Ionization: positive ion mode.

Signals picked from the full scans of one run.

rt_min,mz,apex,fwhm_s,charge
1.16,232.983,1.6e1,8,-
1.16,235.983,1.3e1,10,-
1.16,580.892,1.2e1,10,-
1.16,698.069,1.2e1,7,-
1.16,338.001,9.1e0,9,-
1.16,616.000,8.1e0,5,-
1.17,185.979,2.0e1,7,-
1.17,304.159,9.1e0,8,-
1.19,626.018,1.8e1,6,-
1.21,478.015,2.0e1,7,-
1.21,251.980,1.1e1,7,-
1.22,414.045,1.3e1,9,-
1.22,223.082,1.2e1,10,-
1.24,126.976,1.4e1,7,-
1.26,100.512,1.7e1,13,-
1.26,142.969,1.3e1,8,-
1.26,211.960,7.1e0,9,-
1.26,110.011,7.1e0,9,-
1.26,253.967,7.1e0,5,-
1.28,113.971,1.1e1,15,-
1.28,701.062,8.1e0,8,-
1.28,203.976,8.1e0,9,-
1.29,147.956,2.2e1,6,-
1.29,281.063,2.1e1,10,-
1.29,154.975,1.8e1,19,-
1.29,144.965,1.2e1,10,-
1.29,523.946,5.1e0,10,-
1.31,223.074,1.2e1,8,-
1.33,145.057,1.5e1,7,-
1.33,148.068,1.3e1,8,-
1.34,114.963,2.4e1,16,-
1.34,223.077,1.6e1,8,-
1.34,244.987,7.1e0,7,-
1.34,467.008,7.1e0,8,-
1.36,343.017,2.0e1,18,-
1.36,133.058,9.1e0,4,-
1.36,146.965,7.8e0,8,-
1.38,115.045,1.5e1,10,-
1.39,143.044,1.2e1,10,-
1.39,247.051,1.2e1,6,-
1.39,142.093,1.1e1,7,-
1.39,183.972,8.3e0,7,-
1.41,143.002,2.0e1,17,-
1.41,182.971,1.8e1,10,-
1.41,138.982,1.1e1,10,-
1.41,110.984,8.1e0,6,-
1.43,287.974,1.9e1,6,-
1.45,103.969,8.1e0,8,-
1.46,116.961,6.1e0,9,-
1.46,110.011,5.1e0,8,-
1.48,131.039,1.2e1,7,-
1.48,292.998,1.1e1,5,-
1.50,486.993,2.2e1,12,-
1.50,104.059,1.4e1,4,-
1.51,455.016,2.1e1,10,-
1.53,114.042,2.0e1,8,-
1.53,298.110,1.8e1,7,-
1.55,713.520,2.0e1,4,-
1.55,453.033,1.9e1,7,-
1.55,454.012,1.4e1,6,-
1.55,535.914,9.1e0,7,-
1.58,490.988,2.2e1,4,-
1.58,413.026,2.1e1,8,-
1.60,244.966,1.8e1,7,-
1.60,127.045,1.3e1,7,-
1.65,125.974,1.8e1,12,-
1.67,259.970,6.1e0,9,-
1.68,516.941,1.5e1,8,-
1.68,129.026,7.6e0,5,-
1.70,171.978,2.1e1,6,-
1.70,502.134,1.7e1,11,-
1.70,392.037,1.0e1,8,-
1.72,306.976,2.2e1,9,-
1.72,182.971,2.0e1,13,-
1.72,117.024,1.7e1,6,-
1.72,453.870,1.2e1,6,-
1.75,261.003,1.1e1,5,-
1.77,102.969,5.1e0,6,-
1.82,130.976,1.1e1,8,-
1.82,161.979,1.0e1,8,-
1.84,103.969,1.4e1,12,-
1.84,115.045,9.1e0,13,-
1.85,126.975,7.9e0,7,-
1.87,147.960,1.6e1,6,-
1.87,117.939,8.1e0,13,-
1.87,128.036,8.0e0,7,-
1.87,101.016,6.1e0,7,-
1.89,484.133,1.7e1,7,-
1.89,128.957,1.3e1,24,-
1.89,309.104,5.1e0,7,-
1.90,182.974,1.6e1,6,-
1.90,133.980,1.2e1,11,-
1.90,335.053,1.0e1,6,-
1.90,130.058,8.1e0,7,-
1.90,381.853,5.1e0,9,-
1.92,241.166,1.8e1,10,-
1.92,219.061,1.2e1,4,-
1.94,188.987,1.2e1,12,-
1.94,267.001,7.4e0,9,-
1.94,187.991,6.1e0,7,-
1.96,223.073,2.0e1,9,-
1.96,159.035,1.0e1,7,-
1.97,282.076,8.1e0,7,-
2.01,102.971,6.1e0,12,-
2.02,408.126,1.3e1,5,-
2.04,110.983,8.1e0,21,-
2.04,104.117,6.1e0,7,-
2.06,146.067,8.1e0,8,-
2.06,201.982,4.6e0,8,-
2.07,109.977,9.1e0,14,-
2.09,281.064,1.6e1,13,-
2.09,117.940,1.4e1,8,-
2.11,137.971,2.3e1,30,-
2.11,307.091,1.6e1,13,-
2.11,108.964,1.2e1,8,-
2.11,179.001,8.7e0,10,-
2.13,161.977,1.2e1,7,-
2.13,146.961,8.9e0,9,-
2.14,147.957,1.7e1,13,-
2.14,153.964,7.1e0,20,-
2.16,100.966,1.6e1,19,-
2.16,112.961,8.1e0,21,-
2.18,125.973,1.9e1,26,-
2.18,438.136,1.6e1,5,-
2.19,144.975,1.2e1,8,-
2.19,343.826,4.1e0,7,-
2.21,385.861,9.1e0,13,-
2.21,128.034,6.5e0,9,-
2.21,188.988,6.5e0,8,-
2.21,272.892,4.1e0,13,-
2.21,108.521,3.0e0,8,-
2.23,223.076,1.5e1,10,-
2.23,221.094,1.1e1,10,-
2.23,187.932,6.1e0,9,-
2.24,236.957,1.1e1,23,-
2.26,155.974,8.1e0,9,-
2.26,111.023,7.1e0,13,-
2.28,386.869,9.1e0,10,-
2.28,445.798,6.9e0,5,-
2.30,135.977,1.5e1,19,-
2.30,172.000,1.5e1,4,-
2.31,156.977,1.4e1,8,-
2.33,121.967,4.1e0,9,-
2.35,114.968,2.1e1,11,-
2.35,126.971,7.1e0,16,-
2.36,130.973,1.9e1,39,-
2.36,161.981,8.1e0,12,-
2.36,183.934,5.1e0,7,-
2.38,182.970,2.0e1,34,-
2.38,108.970,1.4e1,6,-
2.38,391.307,7.1e0,7,-
2.38,159.971,7.1e0,10,-
2.41,281.071,2.1e1,8,-
2.41,185.935,7.1e0,8,-
2.43,308.097,9.1e0,8,-
2.43,211.440,9.1e0,5,-
2.43,332.861,7.1e0,6,-
2.43,108.524,5.1e0,7,-
2.45,128.959,1.9e1,17,-
2.45,153.139,8.4e0,8,-
2.47,186.000,1.2e1,13,-
2.47,128.037,7.1e0,14,-
2.47,383.864,6.1e0,7,-
2.47,177.061,3.6e0,11,-
2.48,223.068,2.2e1,12,-
2.50,130.975,1.6e1,13,-
2.50,188.986,7.7e0,12,-
2.52,119.966,1.6e1,16,-
2.52,108.521,9.1e0,5,-
2.52,223.995,9.1e0,7,-
2.52,155.021,6.1e0,5,-
2.52,313.917,6.1e0,13,-
2.52,149.030,4.1e0,8,-
2.53,143.000,2.2e1,15,-
2.53,110.984,1.0e1,26,-
2.53,117.936,9.5e0,8,-
2.53,112.962,9.5e0,11,-
2.53,524.248,8.1e0,11,-
2.55,158.011,1.2e1,12,-
2.57,124.964,9.1e0,14,-
2.57,102.963,8.1e0,10,-
2.58,149.995,3.0e0,15,-
2.60,126.976,1.1e1,7,-
2.60,113.949,8.3e0,5,-
2.62,179.079,7.1e0,10,-
2.62,111.979,5.1e0,10,-
2.62,127.971,4.1e0,6,-
2.64,119.962,1.8e1,8,-
2.64,187.930,1.2e1,8,-
2.64,267.913,9.4e0,13,-
2.65,149.946,5.1e0,10,-
2.67,385.858,8.1e0,9,-
2.69,281.068,1.6e1,18,-
2.69,244.910,5.1e0,10,-
2.70,185.997,1.2e1,6,-
2.72,182.972,1.7e1,13,-
2.72,382.865,1.2e1,8,-
2.72,146.970,7.7e0,7,-
2.74,383.851,1.3e1,6,-
2.74,109.519,4.1e0,6,-
2.74,100.238,4.1e0,12,-
2.75,128.958,1.6e1,17,-
2.75,109.974,1.0e1,30,-
2.75,128.036,4.5e0,10,-
2.77,142.997,2.3e1,10,-
2.77,114.969,2.0e1,10,-
2.77,153.136,1.1e1,5,-
2.79,130.976,1.7e1,12,-
2.79,158.006,1.0e1,17,-
2.79,291.890,9.1e0,9,-
2.81,300.880,1.1e1,10,-
2.82,141.994,2.4e1,14,-
2.82,101.014,2.3e1,50,-
2.82,298.871,9.1e0,10,-
2.84,114.973,2.1e1,8,-
2.84,108.969,1.0e1,11,-
2.86,223.078,1.1e1,12,-
2.87,127.046,8.1e0,7,-
2.87,189.936,7.1e0,8,-
2.89,145.057,1.0e1,5,-
2.91,100.965,1.6e1,14,-
2.91,313.917,1.5e1,7,-
2.91,126.975,1.3e1,11,-
2.91,187.936,6.1e0,8,-
2.92,109.977,1.1e1,10,-
2.92,103.966,8.1e0,14,-
2.92,301.870,7.7e0,11,-
2.92,158.010,7.1e0,4,-
2.92,128.040,6.1e0,7,-
2.96,142.997,2.1e1,18,-
2.98,385.855,5.5e0,8,-
2.99,188.980,7.1e0,9,-
3.01,155.978,1.1e1,6,-
3.01,145.078,5.1e0,9,-
3.03,108.965,1.0e1,10,-
3.03,153.137,5.1e0,12,-
3.04,165.987,6.1e0,5,-
3.06,130.974,2.1e1,11,-
3.06,114.968,2.0e1,7,-
3.06,186.000,1.7e1,9,-
3.06,100.967,1.6e1,23,-
3.06,179.000,1.6e1,6,-
3.06,181.932,1.1e1,8,-
3.08,125.969,2.2e1,8,-
3.08,142.963,8.5e0,7,-
3.13,383.866,1.0e1,10,-
3.13,144.975,7.9e0,12,-
3.15,146.072,2.2e1,4,-
3.15,397.035,2.0e1,6,-
3.16,341.825,6.1e0,9,-
3.18,281.064,1.5e1,7,-
3.20,135.977,1.9e1,15,-
3.21,391.294,7.6e0,7,-
3.23,108.967,1.4e1,20,-
3.23,457.251,1.1e1,4,-
3.23,187.940,6.9e0,5,-
3.25,313.920,8.6e0,7,-
3.25,303.869,8.1e0,7,-
3.25,195.924,5.1e0,9,-
3.26,108.523,8.1e0,13,-
3.28,147.956,1.5e1,8,-
3.30,156.976,1.0e1,8,-
3.30,109.972,9.3e0,13,-
3.30,153.967,8.1e0,17,-
3.30,121.965,5.1e0,8,-
3.32,112.961,1.0e1,7,-
3.33,102.513,1.0e1,4,-
3.35,101.016,1.8e1,15,-
3.35,130.970,1.7e1,7,-
3.37,176.975,1.8e1,8,-
3.37,108.518,6.1e0,5,-
3.40,145.059,2.2e1,6,-
3.42,236.955,1.3e1,8,-
3.43,146.068,1.5e1,8,-
3.49,144.972,1.2e1,8,-
3.49,112.965,1.2e1,5,-
3.50,147.941,6.1e0,8,-
3.52,155.011,1.3e1,7,-
3.54,108.970,1.9e1,9,-
3.54,119.960,1.1e1,12,-
3.54,158.013,8.1e0,8,-
3.54,109.974,8.1e0,7,-
3.54,223.078,8.1e0,13,-
3.55,297.096,1.9e1,7,-
3.55,135.980,1.5e1,12,-
3.55,142.965,7.5e0,6,-
3.55,127.044,4.1e0,8,-
3.57,667.109,1.8e1,5,-
3.57,297.100,1.7e1,8,-
3.57,305.999,1.0e1,6,-
3.57,313.923,9.3e0,11,-
3.57,146.960,8.1e0,10,-
3.59,236.948,9.1e0,13,-
3.59,263.913,9.1e0,11,-
3.59,171.158,7.1e0,6,-
3.60,187.991,5.1e0,13,-
3.62,130.974,2.3e1,17,-
3.62,126.974,1.8e1,7,-
3.62,101.101,4.1e0,8,-
3.64,102.514,1.0e1,4,-
3.66,119.964,1.6e1,21,-
3.66,135.938,3.0e0,5,-
3.67,125.970,2.0e1,6,-
3.67,142.993,2.0e1,7,-
3.67,281.074,9.7e0,8,-
3.69,147.956,1.6e1,9,-
3.69,124.965,1.3e1,16,-
3.72,153.972,8.1e0,14,-
3.72,181.938,6.0e0,8,-
3.74,297.093,1.4e1,9,-
3.77,135.978,1.8e1,20,-
3.79,124.968,1.1e1,7,-
3.79,184.938,9.6e0,8,-
3.81,155.013,1.0e1,6,-
3.84,100.960,1.3e1,15,-
3.86,102.512,9.1e0,31,-
3.88,223.075,1.3e1,11,-
3.88,110.978,1.2e1,13,-
3.88,118.971,9.1e0,14,-
3.89,125.971,2.3e1,22,-
3.89,182.971,2.0e1,22,-
3.89,109.977,1.0e1,6,-
3.89,144.972,1.0e1,5,-
3.89,103.966,6.1e0,6,-
3.91,380.855,1.4e1,9,-
3.91,313.915,1.2e1,13,-
3.93,386.862,8.1e0,13,-
3.94,149.034,7.1e0,11,-
3.96,119.968,1.2e1,14,-
3.96,155.979,6.1e0,7,-
3.98,114.975,1.7e1,9,-
3.98,281.066,1.7e1,8,-
3.98,145.059,9.8e0,10,-
3.98,153.137,8.1e0,9,-
4.00,106.910,3.0e0,9,-
4.03,302.869,9.8e0,10,-
4.03,144.968,9.0e0,8,-
4.03,100.297,5.1e0,9,-
4.05,187.936,1.6e1,5,-
4.06,297.096,1.6e1,6,-
4.06,385.848,8.5e0,8,-
4.08,128.959,1.7e1,32,-
4.08,378.858,7.1e0,10,-
4.10,135.976,1.9e1,11,-
4.10,155.978,1.0e1,5,-
4.10,153.969,9.6e0,8,-
4.11,114.973,1.9e1,9,-
4.11,187.933,1.5e1,9,-
4.15,182.971,2.4e1,32,-
4.15,116.972,9.9e0,8,-
4.17,223.065,4.2e0,5,-
4.20,124.964,1.1e1,15,-
4.20,184.935,9.1e0,8,-
4.23,391.306,1.1e1,14,-
4.28,719.066,1.8e1,6,-
4.34,100.962,1.4e1,20,-
4.34,153.967,8.1e0,8,-
4.35,153.134,8.1e0,8,-
4.37,295.110,1.1e1,3,-
4.39,126.976,1.3e1,15,-
4.40,128.960,2.0e1,12,-
4.42,152.977,4.1e0,8,-
4.44,147.947,1.6e1,8,-
4.44,102.514,9.6e0,13,-
4.44,386.856,7.1e0,8,-
4.44,149.028,4.1e0,5,-
4.45,300.869,1.2e1,9,-
4.45,159.975,9.0e0,7,-
4.45,127.975,6.1e0,8,-
4.45,109.519,3.0e0,8,-
4.47,178.998,1.7e1,22,-
4.47,110.986,1.1e1,14,-
4.47,103.971,9.1e0,7,-
4.49,143.000,2.0e1,14,-
4.49,112.021,1.7e1,9,-
4.49,119.965,1.3e1,20,-
4.49,110.954,9.6e0,6,-
4.49,113.947,8.1e0,8,-
4.51,130.972,1.9e1,18,-
4.51,135.978,1.9e1,13,-
4.51,354.093,4.1e0,5,-
4.52,211.440,1.1e1,8,-
4.54,187.936,1.5e1,13,-
4.57,207.075,1.0e1,4,-
4.64,129.061,2.2e1,4,-
4.64,102.513,8.1e0,20,-
4.66,158.010,1.2e1,20,-
4.68,172.143,2.1e1,5,-
4.68,184.934,1.0e1,12,-
4.69,159.974,8.1e0,12,-
4.69,109.518,4.1e0,5,-
4.71,181.931,1.0e1,24,-
4.71,144.973,1.0e1,4,-
4.73,297.097,2.0e1,38,-
4.73,126.976,1.1e1,7,-
4.73,110.981,9.0e0,11,-
4.74,108.520,1.3e1,8,-
4.74,112.023,1.2e1,6,-
4.76,125.970,2.3e1,18,-
4.76,112.962,1.6e1,37,-
